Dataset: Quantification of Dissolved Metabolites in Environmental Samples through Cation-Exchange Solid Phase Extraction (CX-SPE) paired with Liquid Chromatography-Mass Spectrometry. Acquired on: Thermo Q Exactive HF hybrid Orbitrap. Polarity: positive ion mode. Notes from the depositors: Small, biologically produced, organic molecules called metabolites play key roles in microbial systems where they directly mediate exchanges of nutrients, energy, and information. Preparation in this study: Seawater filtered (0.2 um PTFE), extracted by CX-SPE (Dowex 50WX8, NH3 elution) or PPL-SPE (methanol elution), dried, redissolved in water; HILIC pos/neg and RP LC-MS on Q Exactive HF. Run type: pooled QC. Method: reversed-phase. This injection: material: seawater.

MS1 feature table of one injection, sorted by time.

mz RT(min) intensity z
154.550 1.65 5.0e4 -
127.047 1.65 4.6e4 -
129.055 1.65 2.4e5 -
133.086 1.65 2.0e5 -
235.040 1.65 7.8e4 -
147.065 1.65 5.0e4 -
207.044 1.65 4.8e4 -
204.087 1.66 1.5e5 -
102.533 1.66 6.2e4 -
222.549 1.66 5.4e4 -
188.128 1.66 4.8e4 -
229.069 1.66 4.7e4 -
155.042 1.66 4.6e4 -
174.055 1.67 1.7e5 -
217.039 1.67 4.8e4 -
314.181 1.68 3.7e5 1
171.993 1.68 1.8e5 -
342.213 1.68 1.6e5 -
351.032 1.68 5.6e4 -
286.051 1.68 1.4e5 -
297.155 1.68 1.1e5 -
319.137 1.68 8.4e4 -
178.108 1.68 7.3e4 -
392.059 1.68 4.7e4 -
110.522 1.69 1.1e5 -
213.110 1.69 1.0e5 -
236.186 1.69 8.5e4 -
182.118 1.69 5.3e4 -
191.128 1.69 4.9e4 -
111.044 1.69 1.5e5 -
136.112 1.69 8.8e4 -
112.076 1.70 2.2e5 -
192.138 1.71 5.3e4 -
190.144 1.71 5.0e4 -
147.055 1.72 1.9e5 -
258.170 1.72 1.6e5 -
99.014 1.72 7.6e4 -
308.171 1.72 5.5e4 -
149.023 1.72 2.1e5 -
139.050 1.72 1.0e5 -
136.039 1.72 7.3e4 -
189.066 1.74 6.8e4 -
136.051 1.74 5.9e4 -
184.133 1.75 2.9e5 1
191.091 1.75 9.4e4 -
156.138 1.75 8.2e4 -
261.028 1.75 6.4e4 -
227.053 1.76 2.7e5 1
101.024 1.76 2.0e5 -
213.074 1.76 1.6e5 -
284.044 1.76 1.4e5 -
151.531 1.76 1.3e5 -
119.034 1.76 1.1e5 -
236.149 1.76 9.1e4 -
105.055 1.76 6.3e4 -
142.526 1.76 4.5e4 -
222.097 1.76 2.3e5 -
193.144 1.76 1.9e5 -
163.039 1.76 1.6e5 -
205.071 1.76 1.6e5 -
166.086 1.76 7.0e4 -
250.129 1.76 6.6e4 -
183.988 1.76 6.0e4 -
144.541 1.76 5.4e4 -
238.201 1.77 2.5e5 1
149.023 1.77 2.1e5 -
129.052 1.77 1.6e5 -
210.170 1.77 6.2e4 -
120.081 1.77 1.0e5 -
197.129 1.78 7.6e4 -
113.060 1.79 1.8e5 -
154.086 1.81 1.0e5 -
138.055 1.82 1.9e5 -
117.103 1.82 1.2e5 -
129.091 1.83 2.5e5 -
111.081 1.83 2.2e5 -
224.128 1.83 4.6e4 -
149.023 1.83 2.0e5 -
374.239 1.83 6.8e4 -
137.076 1.84 8.1e4 -
234.134 1.86 9.5e4 -
211.058 1.86 5.4e4 -
171.102 1.86 4.8e4 -
163.050 1.86 1.5e5 -
183.102 1.88 1.6e5 -
246.170 1.88 9.5e4 -
165.091 1.88 6.0e4 -
218.139 1.88 4.5e4 -
183.989 1.89 5.6e4 -
110.522 1.90 8.7e4 -
116.107 1.90 1.7e5 -
222.547 1.90 4.8e4 -
204.087 1.91 9.4e4 -
172.133 1.91 9.2e4 -
110.522 1.91 1.2e5 -
157.086 1.92 1.5e5 -
174.113 1.92 8.2e4 -
202.144 1.92 6.4e4 -
139.075 1.93 1.4e5 -
159.092 1.93 5.5e4 -
282.191 1.93 4.9e4 -
146.060 1.93 9.4e4 -
253.165 1.94 6.6e4 -
171.102 1.94 6.5e4 -
259.115 1.94 6.0e4 -
160.030 1.94 1.9e5 2
148.523 1.94 1.5e5 -
298.223 1.94 1.1e5 -
270.191 1.94 9.8e4 -
102.533 1.95 5.4e4 -
188.563 1.95 1.5e5 -
131.118 1.95 7.5e4 -
275.147 1.95 6.9e4 -
159.113 1.97 3.7e5 -
203.139 1.98 6.4e4 -
110.522 1.99 9.1e4 -
227.175 2.00 1.4e5 -
151.091 2.01 4.0e5 -
102.533 2.01 4.9e4 -
155.070 2.01 8.8e4 -
230.085 2.01 7.7e4 -
110.522 2.02 1.0e5 -
155.154 2.03 2.3e5 -
188.564 2.03 1.5e5 2
139.092 2.03 1.3e5 -
228.106 2.03 1.1e5 -
253.055 2.03 1.0e5 -
257.076 2.03 6.5e4 -
170.105 2.04 2.9e5 1
152.095 2.04 2.3e5 1
154.060 2.04 2.3e5 2
165.568 2.04 1.7e5 2
145.055 2.04 1.3e5 -
294.081 2.04 1.2e5 -
187.144 2.04 9.3e4 -
123.097 2.04 8.7e4 -
271.065 2.04 6.8e4 -
153.557 2.04 6.4e4 -
144.021 2.04 5.5e4 -
190.078 2.05 1.2e5 -
142.552 2.05 1.0e5 -
167.034 2.05 6.8e4 -
144.552 2.05 6.6e4 -
192.088 2.05 5.4e4 -
132.075 2.05 5.4e4 -
264.144 2.05 5.2e4 -
110.522 2.07 9.2e4 -
199.094 2.07 7.9e4 -
99.014 2.07 6.7e4 -
169.086 2.07 1.2e5 -
198.149 2.08 9.5e4 -
223.097 2.08 6.2e4 -
163.050 2.09 3.9e5 1
110.522 2.09 1.1e5 -
222.539 2.09 6.0e4 -
140.068 2.09 4.8e4 -
142.123 2.10 7.3e4 -
91.055 2.10 1.7e5 -
105.034 2.10 8.3e4 -
327.202 2.11 3.7e5 1
253.191 2.11 2.9e5 1
365.158 2.11 5.7e4 -
314.092 2.12 6.3e4 -
511.180 2.12 5.5e4 -
110.522 2.12 9.3e4 -
299.094 2.12 8.3e4 -
136.076 2.13 8.5e4 -
149.023 2.15 3.1e5 -
273.955 2.15 4.8e4 -
186.149 2.16 2.3e5 1
212.165 2.16 1.2e5 -
99.014 2.16 5.5e4 -
358.207 2.18 2.6e5 1
173.071 2.18 7.7e4 -
386.239 2.18 7.1e4 -
170.118 2.18 5.9e4 -
341.181 2.18 5.4e4 -
363.163 2.18 4.6e4 -
110.522 2.19 9.0e4 -
309.057 2.20 4.8e4 -
120.045 2.20 6.0e4 -
167.549 2.21 1.5e5 -
208.133 2.21 5.5e4 -
272.233 2.22 2.2e5 1
209.165 2.22 5.5e4 -
179.037 2.23 1.0e5 1
249.158 2.24 2.6e5 1
110.522 2.24 1.2e5 -
188.564 2.24 1.9e5 -
99.014 2.24 7.2e4 -
183.989 2.24 4.9e4 -
133.139 2.25 1.4e5 -
135.097 2.25 4.8e4 -
149.023 2.25 2.1e5 -
158.118 2.25 4.6e4 -
102.533 2.26 6.5e4 -
126.092 2.27 6.9e4 -
110.522 2.28 9.1e4 -
156.102 2.30 5.9e4 -
174.113 2.30 5.3e4 -
